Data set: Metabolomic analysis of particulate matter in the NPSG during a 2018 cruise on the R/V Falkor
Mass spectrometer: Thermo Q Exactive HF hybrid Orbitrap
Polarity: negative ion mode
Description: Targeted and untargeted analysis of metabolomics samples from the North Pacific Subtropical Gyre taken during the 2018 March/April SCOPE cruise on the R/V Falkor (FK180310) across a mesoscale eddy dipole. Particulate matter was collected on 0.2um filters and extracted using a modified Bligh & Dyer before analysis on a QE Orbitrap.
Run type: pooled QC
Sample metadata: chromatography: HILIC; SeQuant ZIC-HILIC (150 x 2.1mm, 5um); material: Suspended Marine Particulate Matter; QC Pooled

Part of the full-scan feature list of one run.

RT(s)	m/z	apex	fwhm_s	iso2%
334	121.065	1.0e5	10	-
334	215.074	9.3e4	16	-
335	311.169	1.1e5	29	-
335	367.882	9.3e4	8	-
335	78.918	1.0e5	6	-
335	418.867	1.0e5	5	-
336	60.947	3.4e5	10	-
336	61.036	2.4e5	68	-
336	349.187	1.1e5	7	-
336	247.082	9.8e4	11	-
337	124.998	1.5e5	11	-
337	612.797	1.3e5	9	-
337	261.135	1.2e5	24	-
337	506.833	1.1e5	5	-
337	141.965	8.2e4	27	-
338	375.203	2.1e5	52	-
338	117.091	1.3e5	16	-
338	243.087	1.2e5	36	-
338	352.895	1.1e5	34	-
338	255.124	8.2e4	8	-
339	117.055	1.2e5	13	-
339	283.907	9.5e4	8	-
339	203.056	9.2e4	15	-
340	373.187	1.4e5	38	-
340	217.072	1.4e5	40	-
340	109.998	1.3e5	9	-
340	134.071	1.1e5	14	-
340	142.962	9.1e4	12	-
341	60.870	6.0e5	11	-
341	129.055	4.7e5	158	-
341	95.979	4.2e5	378	-
341	345.156	1.3e5	46	-
341	189.113	1.1e5	10	-
341	155.107	7.9e4	12	-
342	259.119	6.4e5	274	-
342	116.071	2.1e5	21	-
342	241.108	2.0e5	79	-
342	227.369	1.5e5	30	-
342	261.098	1.1e5	6	-
342	301.130	1.0e5	17	-
